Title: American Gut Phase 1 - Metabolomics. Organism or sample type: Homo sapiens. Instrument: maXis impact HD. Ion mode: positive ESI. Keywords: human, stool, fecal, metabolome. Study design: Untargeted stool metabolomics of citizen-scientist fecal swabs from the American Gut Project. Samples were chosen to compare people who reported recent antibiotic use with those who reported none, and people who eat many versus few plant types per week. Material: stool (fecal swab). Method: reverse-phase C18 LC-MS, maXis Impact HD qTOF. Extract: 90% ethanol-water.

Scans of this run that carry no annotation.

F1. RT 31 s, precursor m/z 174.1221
87.0451; 101
124.9638; 108
127.0737; 71
131.9710; 98
140.0384; 95
144.0650; 108
149.9731; 135
153.9560; 105
154.9635; 95
156.0622; 68
174.1220; 1000

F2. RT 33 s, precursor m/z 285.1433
101.0600; 122
124.0773; 85
125.0667; 85
132.9931; 97
141.0766; 85
145.1040; 125
152.0597; 119
153.0379; 85
155.0270; 81
165.0580; 75
170.9953; 72
179.1184; 69
189.0142; 91
195.1219; 129
197.0775; 100
207.0141; 91
223.0746; 119
226.1358; 154
235.0052; 81
241.0868; 141
242.0945; 81
249.2125; 69
252.0948; 103
257.0163; 132
262.0001; 85
267.2604; 78
270.1163; 129
285.1407; 1000

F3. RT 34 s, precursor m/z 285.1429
89.0556; 95
124.0715; 77
137.0881; 95
138.0487; 80
151.0839; 104
151.1087; 71
152.0512; 92
152.0908; 86
153.0424; 166
160.0618; 98
175.0817; 89
181.1366; 136
187.0200; 101
189.0073; 113
195.0463; 83
195.1717; 77
197.0912; 116
198.1183; 131
211.1100; 95
240.1382; 80
241.0846; 187
245.0195; 74
263.0421; 83
267.1314; 119
268.0672; 77
270.1194; 398
271.1234; 89
285.1464; 1000

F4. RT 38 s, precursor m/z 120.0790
78.9837; 47
97.1212; 60
100.0179; 57
103.0496; 187
105.0185; 78
120.0797; 1000

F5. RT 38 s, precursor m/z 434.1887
111.0916; 108
151.0551; 98
153.1025; 74
159.0560; 83
160.0568; 102
169.0947; 86
170.0970; 86
193.7747; 74
200.1397; 74
215.9134; 83
240.1602; 77
241.0542; 74
246.9167; 114
271.0135; 92
272.1463; 92
289.1711; 80
301.1020; 86
325.0654; 74
327.0936; 83
381.8085; 98
390.9377; 111
392.1913; 80
398.4139; 89
400.8730; 92
418.8906; 178
423.8261; 102
432.2411; 117
434.1884; 1000

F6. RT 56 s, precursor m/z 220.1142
85.0619; 112
90.0495; 67
90.9675; 58
116.0351; 103
166.0821; 49
178.1258; 137
180.9918; 100
184.1013; 85
188.0804; 119
202.1062; 477
205.1357; 91
211.0542; 58
217.0557; 91
218.1042; 170
220.1169; 1000

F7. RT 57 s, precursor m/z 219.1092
104.0671; 162
109.1323; 279
113.0962; 228
136.0218; 206
149.0088; 184
151.0269; 213
156.0996; 154
162.9804; 221
216.9691; 221
217.1045; 1000
219.1073; 757

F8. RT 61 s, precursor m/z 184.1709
86.0968; 101
97.9667; 175
98.9677; 68
102.0879; 55
113.9606; 170
114.9576; 82
115.9774; 104
119.0868; 79
131.9696; 153
132.9433; 77
133.0341; 66
137.0687; 55
139.0196; 104
141.9577; 219
159.9683; 1000
160.9528; 74
165.0816; 77
171.0416; 79
177.9783; 110
181.0099; 79
184.1712; 203

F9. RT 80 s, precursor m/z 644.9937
227.1027; 405
239.0992; 738
282.9857; 1000
289.0855; 833
299.0959; 833
361.0962; 571
377.7947; 571
405.9828; 452
414.9946; 643
470.2858; 833
504.8136; 500
511.0172; 429
519.8477; 762
521.8041; 405
524.8159; 381
524.8888; 405
546.4863; 619
551.9912; 571
552.9130; 548
580.1246; 405
607.6919; 667
627.3459; 381
642.0253; 643
644.9937; 429

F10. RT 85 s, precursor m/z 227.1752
114.0687; 120
114.0897; 1000
115.0776; 50
116.0630; 43
120.0104; 39
139.1167; 68
144.9883; 48
146.9619; 87
155.0984; 52
158.9631; 62
167.1441; 41
178.0820; 43
185.9849; 91
189.9769; 58
191.0664; 70
197.9942; 46
206.0903; 68
208.1017; 60
209.1723; 70

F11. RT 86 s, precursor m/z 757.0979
136.0717; 141
213.0567; 95
237.8870; 75
239.0891; 82
287.1064; 75
320.1505; 78
337.9594; 118
380.9480; 75
432.1687; 78
437.7986; 59
448.9323; 56
500.9221; 111
504.5133; 114
570.6676; 150
601.8928; 82
615.3386; 62
635.8816; 75
641.0405; 85
644.0122; 1000
644.9993; 144
646.0386; 121
647.2231; 65
666.7917; 69
667.1648; 72
668.8887; 78
727.0559; 75
731.9485; 101
735.9418; 95

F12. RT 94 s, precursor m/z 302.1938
81.0685; 74
102.0898; 307
123.1149; 119
147.1149; 57
192.9556; 82
195.9827; 69
206.9697; 87
230.0408; 40
240.9360; 40
259.8860; 69
270.8518; 52
273.0652; 59
274.3282; 42
280.0034; 52
283.2704; 62
300.2638; 97
302.1952; 1000

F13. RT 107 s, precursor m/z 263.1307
97.9333; 20
111.0433; 14
131.0269; 19
150.1062; 26
157.0130; 26
165.1657; 22
171.0606; 18
184.9624; 19
195.0290; 28
215.9388; 19
226.1483; 14
229.0380; 16
245.0878; 13
247.9841; 30
260.0523; 16
261.1304; 1000
263.1342; 209

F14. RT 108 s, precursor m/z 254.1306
83.0240; 45
86.0940; 38
87.0400; 69
89.0581; 565
91.0512; 50
103.0368; 303
103.0738; 92
104.0438; 44
104.0743; 48
115.0506; 71
121.0656; 62
121.0846; 146
130.8857; 51
131.0685; 160
133.0835; 431
134.0881; 41
135.1235; 48
147.0642; 139
151.0968; 107
177.1093; 59
207.1083; 42
207.1261; 95
232.0263; 41
235.1181; 80
239.0937; 45
239.1488; 1000
247.9670; 48
250.9336; 44

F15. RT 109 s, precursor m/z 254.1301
87.0425; 47
89.0574; 500
102.9690; 31
103.0377; 374
104.0409; 16
107.0686; 25
119.0764; 37
121.0580; 25
121.0854; 122
127.0500; 24
131.0691; 170
133.0831; 314
140.0341; 27
140.0594; 25
147.0620; 35
151.0930; 19
155.1276; 23
163.0959; 37
169.9273; 22
177.1138; 47
207.1193; 226
227.9431; 24
235.0021; 21
235.1285; 60
236.1149; 17
239.1472; 1000
241.0344; 49
241.0622; 22

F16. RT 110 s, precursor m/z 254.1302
87.0425; 86
89.0582; 708
103.0362; 385
103.0757; 30
107.0667; 51
121.0819; 194
122.0878; 41
131.0692; 174
132.0679; 32
133.0839; 850
134.0820; 32
135.0825; 46
140.0632; 27
147.0641; 46
152.9488; 29
156.0989; 40
163.0934; 42
167.0905; 35
177.1102; 85
196.1255; 59
203.9803; 45
207.1203; 481
208.1243; 32
230.0390; 32
230.9769; 39
235.1155; 120
239.1485; 1000
242.0569; 32

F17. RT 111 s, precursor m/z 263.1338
101.0437; 15
142.0646; 16
180.0684; 13
184.0718; 21
190.0344; 15
216.9293; 27
219.0993; 14
222.0146; 20
232.9144; 19
252.0427; 12
258.0270; 12
260.7117; 14
261.1298; 1000
263.1334; 256

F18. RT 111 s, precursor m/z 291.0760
88.9874; 73
114.9675; 51
132.1042; 100
146.0321; 49
151.0248; 59
152.0290; 63
159.0675; 65
177.0416; 106
178.9470; 45
179.0490; 41
189.0321; 45
203.0168; 49
205.0228; 86
215.0148; 43
218.9980; 67
221.0672; 135
231.0860; 80
236.9241; 47
241.8865; 51
247.0838; 47
249.1811; 67
251.0734; 47
265.1004; 41
268.9842; 37
274.1265; 39
289.0060; 45
289.0858; 1000
291.0802; 463

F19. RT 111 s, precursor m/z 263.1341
94.8981; 22
100.9664; 15
121.0564; 20
131.0667; 15
134.9504; 18
136.9324; 17
152.0898; 15
165.8916; 20
179.1304; 20
190.1186; 24
195.0780; 20
200.9158; 16
202.1450; 21
203.0399; 15
226.0244; 16
230.0102; 12
232.1260; 11
241.9749; 15
261.1294; 1000
263.1359; 271

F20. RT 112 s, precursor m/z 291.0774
109.0550; 62
133.0216; 114
169.0366; 62
177.0395; 163
178.0442; 69
192.0085; 86
196.0451; 69
203.0559; 55
231.0827; 291
234.0760; 93
235.0157; 121
247.0620; 111
260.0901; 62
262.0351; 69
265.1081; 118
267.0518; 125
270.9978; 159
289.0865; 799
289.1307; 118
291.0801; 1000

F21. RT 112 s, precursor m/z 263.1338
114.0898; 14
116.0505; 14
138.0739; 21
145.0111; 12
154.0688; 20
184.9519; 23
190.0897; 12
193.1034; 14
194.0634; 15
198.0400; 15
200.0684; 15
205.0323; 30
207.0538; 17
215.1151; 12
219.0061; 17
226.1036; 11
235.0447; 12
246.1342; 24
247.1070; 12
254.9447; 11
255.0546; 23
258.9379; 12
261.1290; 1000
263.1339; 311

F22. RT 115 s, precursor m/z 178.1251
91.0523; 87
114.9699; 74
119.0481; 161
131.0004; 55
136.9308; 81
148.9971; 103
162.0489; 61
166.9943; 106
178.1212; 1000

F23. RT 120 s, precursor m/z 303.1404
162.0712; 76
165.0086; 138
175.0073; 79
178.9201; 95
184.1600; 62
185.0863; 72
187.0506; 109
189.1216; 86
204.8994; 66
205.1127; 66
212.0728; 53
237.9134; 72
241.0461; 53
244.8958; 92
252.0314; 72
255.1754; 89
265.0382; 79
276.1484; 79
276.8721; 72
281.0513; 82
282.0905; 148
288.9184; 92
303.1409; 1000

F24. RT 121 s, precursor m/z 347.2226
101.0609; 161
102.0901; 1000
124.1185; 152
128.9874; 192
144.0601; 112
147.1093; 125
154.0855; 107
159.0282; 116
163.0272; 107
180.0774; 107
185.9781; 165
193.1284; 152
195.0613; 147
199.1665; 134
213.0753; 107
215.0677; 120
219.1048; 98
230.1365; 192
261.0958; 103
282.0416; 98
306.0532; 112
307.9881; 192
313.1587; 210
336.9134; 107
339.0141; 107
345.0020; 116
345.1144; 147
347.2192; 187

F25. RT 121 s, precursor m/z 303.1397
86.0948; 161
121.0632; 65
163.1403; 68
187.0135; 68
188.9858; 68
190.9500; 47
198.0795; 49
221.0309; 55
225.0520; 107
237.0117; 60
239.0996; 49
244.0724; 78
256.9192; 70
274.1181; 55
279.0916; 83
282.0190; 55
283.1947; 44
285.1204; 62
286.1764; 73
287.1497; 49
301.1668; 104
303.1405; 1000

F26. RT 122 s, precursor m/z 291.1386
81.0670; 70
96.0868; 70
97.9647; 82
117.9957; 76
129.0674; 96
135.0371; 58
138.9196; 99
162.9174; 85
173.0711; 56
174.8958; 56
181.0417; 70
187.0253; 79
196.9322; 73
217.9273; 120
221.0246; 70
221.0595; 85
238.9678; 96
239.0217; 76
256.0229; 70
259.1161; 214
260.0412; 96
260.1143; 73
267.0585; 143
282.0287; 85
285.0803; 53
289.1436; 58
289.1649; 76
291.1414; 1000

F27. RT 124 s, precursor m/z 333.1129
89.0513; 80
89.0657; 80
136.1158; 100
149.0548; 84
156.0686; 73
190.0168; 77
202.0794; 130
202.9524; 61
217.0323; 65
219.1227; 69
223.1000; 80
227.0594; 92
231.0810; 73
237.1037; 107
246.1305; 80
249.1236; 65
257.0520; 69
264.0092; 165
268.0058; 96
268.0529; 65
282.0323; 245
289.0851; 115
289.9669; 61
315.0254; 61
316.0921; 96
316.1317; 115
317.1274; 115
333.1142; 1000

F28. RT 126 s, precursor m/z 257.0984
99.0402; 59
103.0721; 69
117.0885; 72
122.0541; 80
128.1063; 62
133.0854; 193
147.0080; 62
147.0639; 75
159.1344; 93
160.0072; 62
170.0032; 90
176.9307; 98
190.9318; 67
191.0168; 59
203.0257; 64
226.0730; 67
228.1359; 85
230.0394; 62
230.2486; 62
232.9256; 75
233.0510; 95
237.0619; 59
239.1175; 62
239.1453; 113
241.0735; 80
247.0820; 82
248.0704; 64
257.0978; 1000

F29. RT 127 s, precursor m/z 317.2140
85.0647; 168
87.0423; 389
132.0210; 97
133.0826; 198
149.0578; 225
151.0690; 134
159.0659; 171
160.0689; 97
162.0483; 121
176.0897; 198
177.0927; 97
192.0923; 94
203.1505; 121
216.1198; 1000
217.1353; 97
221.0098; 104
235.9433; 107
241.1313; 114
245.0416; 107
254.1478; 151
258.0656; 94
263.1472; 208
275.1114; 201
276.1200; 114
294.0494; 101
301.0516; 94
305.0015; 111
317.2099; 574

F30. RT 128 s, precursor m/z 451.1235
101.0480; 50
134.0978; 55
138.9434; 44
150.0520; 42
154.0585; 55
155.0653; 69
209.0332; 67
213.9836; 53
257.0109; 51
277.1009; 42
284.9167; 40
301.0375; 40
324.0977; 40
326.9798; 53
331.1721; 192
351.0719; 44
355.0453; 46
360.0849; 53
370.8571; 46
382.4537; 86
411.0920; 40
412.0262; 42
419.8356; 46
427.2330; 63
428.9902; 55
437.1116; 50
449.1761; 48
451.1219; 1000

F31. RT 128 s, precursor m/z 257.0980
140.0707; 28
150.1348; 24
155.9739; 45
171.0218; 31
175.0562; 43
185.0541; 46
189.0069; 42
194.0463; 39
196.0974; 37
212.0336; 36
215.0181; 34
220.0353; 53
228.1786; 34
232.9939; 47
234.0118; 30
235.0493; 79
238.1038; 61
239.1402; 28
244.0901; 45
251.0220; 46
255.0226; 24
257.0977; 1000

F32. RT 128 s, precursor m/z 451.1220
144.0645; 79
155.0808; 103
172.0958; 63
193.0031; 79
195.0653; 118
212.1140; 94
226.0532; 82
226.1171; 106
229.0090; 69
230.0465; 115
236.0849; 76
283.1082; 69
283.1677; 66
295.9631; 79
296.0172; 82
310.9557; 103
314.2086; 60
331.1780; 148
341.9884; 88
346.1003; 88
359.0987; 63
376.0474; 63
377.1193; 63
400.1447; 82
416.9364; 63
419.9931; 97
449.1035; 60
451.1223; 1000

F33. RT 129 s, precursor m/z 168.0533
79.0494; 63
84.9571; 129
89.0600; 65
102.9666; 52
109.9541; 57
111.9650; 52
125.9860; 55
126.0231; 68
126.0412; 57
135.0338; 68
139.0235; 85
139.0488; 354
143.9978; 52
146.0417; 79
147.0364; 87
151.0928; 55
152.9812; 57
153.0173; 35
164.0293; 65
168.0531; 1000

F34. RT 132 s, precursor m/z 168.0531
82.9651; 21
84.9588; 149
100.0313; 30
100.9891; 47
102.9705; 20
120.9799; 36
125.9841; 20
127.9727; 35
130.9828; 30
132.0392; 39
132.9566; 21
133.0317; 33
137.0079; 20
139.0535; 173
143.9991; 20
144.9602; 29
145.0137; 23
148.0653; 56
154.0645; 25
155.0456; 110
156.0301; 22
159.0341; 40
163.0251; 54
164.0411; 35
168.0529; 1000

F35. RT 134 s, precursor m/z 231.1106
99.0406; 71
132.0989; 47
139.9390; 91
143.0717; 153
144.0784; 108
156.0667; 91
157.0804; 81
158.0950; 926
159.0976; 121
168.0791; 276
170.0962; 69
172.0573; 84
173.0651; 79
187.1227; 94
188.0727; 256
203.0163; 49
207.0533; 67
208.0472; 71
212.0368; 64
214.0876; 396
215.0613; 59
215.0905; 52
215.1276; 62
222.0714; 74
228.0522; 81
229.1188; 47
231.1131; 1000

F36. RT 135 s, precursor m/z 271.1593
81.0321; 457
151.1066; 695
152.0649; 695
158.1215; 413
171.1132; 1000
187.0061; 761
190.8504; 478
197.1221; 956
201.9873; 609
204.9726; 348
226.1606; 348
232.0790; 674
251.0323; 717
254.1546; 522
254.9408; 630
262.0752; 565
263.0409; 370

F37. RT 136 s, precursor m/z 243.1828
93.0550; 33
101.0183; 75
102.0882; 160
123.1153; 187
124.1224; 45
128.1069; 37
129.1172; 40
139.0743; 30
162.1377; 50
170.0140; 52
172.9509; 35
178.1589; 37
184.1783; 45
193.1139; 47
193.1354; 67
201.9972; 48
202.1097; 50
213.0455; 30
214.0754; 67
226.1012; 40
227.0902; 40
243.1823; 1000

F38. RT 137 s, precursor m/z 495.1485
89.0570; 30
99.9866; 41
112.0473; 35
174.1040; 31
198.0816; 31
211.0578; 31
214.9209; 34
248.0249; 34
313.8483; 29
335.1907; 37
339.2236; 29
359.1795; 29
375.1938; 54
376.0746; 34
376.1784; 48
386.9979; 30
394.2123; 29
415.1871; 33
423.1306; 51
429.9581; 31
435.8495; 30
453.0142; 33
463.7510; 41
466.6992; 45
479.2038; 57
480.2284; 29
493.1610; 43
495.1508; 1000

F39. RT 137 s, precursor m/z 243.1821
79.0204; 38
81.0701; 57
84.9562; 47
85.0639; 48
101.0203; 33
102.0902; 116
103.0925; 102
123.1115; 77
142.0854; 35
145.0108; 47
145.0486; 35
154.0751; 28
193.1378; 248
215.0773; 75
224.1721; 55
225.1071; 37
227.9271; 27
230.0589; 37
232.0826; 37
234.0924; 43
243.1818; 1000

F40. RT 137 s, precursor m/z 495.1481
149.0370; 21
160.0316; 26
175.0833; 27
188.0894; 22
217.0678; 23
222.0654; 23
261.0219; 29
275.0911; 23
313.0947; 29
327.1337; 22
339.0303; 25
341.4221; 34
342.9841; 30
348.0442; 24
375.1997; 117
376.1913; 29
392.7225; 24
399.1985; 23
435.2781; 23
438.7202; 35
475.2077; 26
475.6819; 26
479.2161; 25
486.5089; 24
493.1139; 23
493.1537; 36
493.1971; 24
495.1489; 1000

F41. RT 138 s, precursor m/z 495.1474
131.0039; 25
133.0873; 26
192.0529; 30
207.0128; 34
237.0965; 25
243.0890; 30
251.1126; 31
265.0521; 27
310.8802; 26
322.9802; 24
325.1207; 24
327.1416; 51
337.0961; 35
341.0795; 29
343.1086; 33
375.2011; 95
378.1376; 24
386.8597; 26
412.8870; 34
420.7965; 24
422.6755; 24
423.2107; 26
432.1750; 26
443.7317; 28
447.1212; 26
448.9507; 26
493.0960; 29
495.1480; 1000

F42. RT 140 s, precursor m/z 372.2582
89.0572; 39
103.0370; 76
119.0885; 55
133.0828; 84
159.0777; 65
178.1139; 37
184.8718; 58
186.8457; 77
188.0679; 52
192.0694; 50
193.0652; 155
210.1300; 77
221.1338; 115
224.0682; 56
230.0347; 58
279.1453; 69
281.0759; 47
284.1745; 37
286.1673; 45
297.9704; 55
326.1792; 39
327.1982; 1000
328.2035; 111
337.1519; 110
355.1612; 71
370.1909; 60
370.2087; 68
372.2594; 866

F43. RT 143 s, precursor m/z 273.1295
89.0570; 58
121.0686; 83
123.1132; 41
124.9862; 50
125.0601; 56
140.1382; 48
150.9249; 43
154.9844; 36
158.1126; 48
159.9843; 41
170.9853; 43
194.9639; 41
200.0934; 45
216.0834; 40
237.1152; 36
253.1368; 58
259.9550; 36
273.1300; 1000

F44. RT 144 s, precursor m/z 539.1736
122.0320; 46
131.0480; 41
186.1230; 49
198.0757; 40
232.1191; 54
240.0977; 55
247.0929; 57
254.0790; 55
284.1696; 49
298.0605; 54
328.0576; 62
363.0213; 43
419.2272; 179
420.2231; 136
421.8508; 78
423.0642; 51
437.2468; 59
459.2276; 52
470.0547; 41
476.1752; 62
488.2062; 41
504.0568; 44
509.3690; 54
523.2298; 40
536.1765; 59
537.1622; 114
537.2219; 51
539.1738; 1000

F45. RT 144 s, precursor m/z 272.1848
123.1128; 320
145.0198; 180
148.0793; 97
152.0609; 146
155.0469; 214
160.1228; 165
169.1226; 97
173.0584; 121
183.0800; 209
199.1036; 131
217.0502; 117
221.0675; 136
227.0977; 189
231.8718; 87
272.1851; 1000

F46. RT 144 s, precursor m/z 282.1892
89.0568; 649
110.0681; 58
115.0551; 51
119.0872; 84
121.0981; 63
129.0699; 77
133.0857; 105
142.0185; 70
163.0469; 70
175.1173; 37
176.9625; 67
177.0230; 56
177.1129; 81
178.1150; 49
207.1140; 42
220.1405; 49
233.0717; 44
247.0795; 70
253.1384; 56
265.0599; 74
282.1884; 1000

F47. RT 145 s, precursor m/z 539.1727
127.0414; 25
177.0528; 21
181.1043; 35
181.1302; 23
239.0345; 25
239.0810; 21
255.9921; 22
256.0948; 22
265.0960; 36
287.1026; 24
321.9256; 29
323.1656; 25
336.1308; 21
341.1523; 25
397.0585; 25
399.4805; 29
419.2213; 108
420.2285; 28
425.0814; 25
437.2269; 30
438.2415; 36
439.2401; 103
459.2193; 33
485.1118; 24
523.2550; 31
524.1043; 28
524.2728; 25
539.1725; 1000

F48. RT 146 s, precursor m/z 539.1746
96.0523; 22
142.9378; 20
190.0711; 22
195.0652; 26
207.1181; 26
208.9044; 20
239.1128; 19
241.0862; 23
283.0483; 21
283.1103; 19
284.1273; 19
290.9549; 23
308.1290; 27
369.1324; 19
374.2078; 20
379.0070; 25
392.3729; 26
419.2260; 178
420.2294; 28
421.1108; 22
438.2401; 28
439.2412; 54
446.0671; 21
457.1949; 20
493.9492; 21
495.0677; 20
537.2298; 22
539.1760; 1000

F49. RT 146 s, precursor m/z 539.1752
95.0478; 42
104.0654; 38
104.9649; 43
137.0941; 37
142.9333; 34
147.1097; 34
177.1098; 48
179.9940; 45
195.0511; 36
282.1338; 35
289.9284; 42
303.8217; 30
349.1812; 31
416.2909; 36
419.1929; 44
419.2271; 110
432.1000; 33
437.2432; 31
439.2343; 63
441.2525; 35
445.8705; 30
462.8422; 37
486.5282; 34
523.2601; 53
524.2586; 33
536.1553; 48
536.2634; 45
539.1726; 1000

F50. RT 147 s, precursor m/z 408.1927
117.9984; 46
123.1073; 28
165.0499; 33
167.0705; 33
170.0852; 28
187.0409; 47
195.0463; 30
215.0508; 28
269.9688; 43
271.0718; 33
275.0481; 47
286.0334; 31
305.1563; 98
324.9260; 38
328.9659; 29
330.1000; 35
331.1653; 33
339.2197; 29
351.9423; 30
363.1634; 52
364.1594; 31
366.7656; 51
366.8530; 45
372.1627; 31
391.1902; 27
392.2215; 27
406.1970; 61
408.1914; 1000

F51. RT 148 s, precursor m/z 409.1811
163.0301; 17
167.0379; 10
181.0927; 8
190.1301; 11
194.1065; 8
197.0885; 10
222.8594; 9
233.0805; 9
238.1083; 8
240.0892; 9
242.9735; 11
251.0769; 8
275.1078; 17
279.0374; 10
282.0119; 9
344.1173; 10
349.1788; 13
351.9302; 13
355.0927; 9
363.1576; 12
407.1884; 787
409.1826; 1000
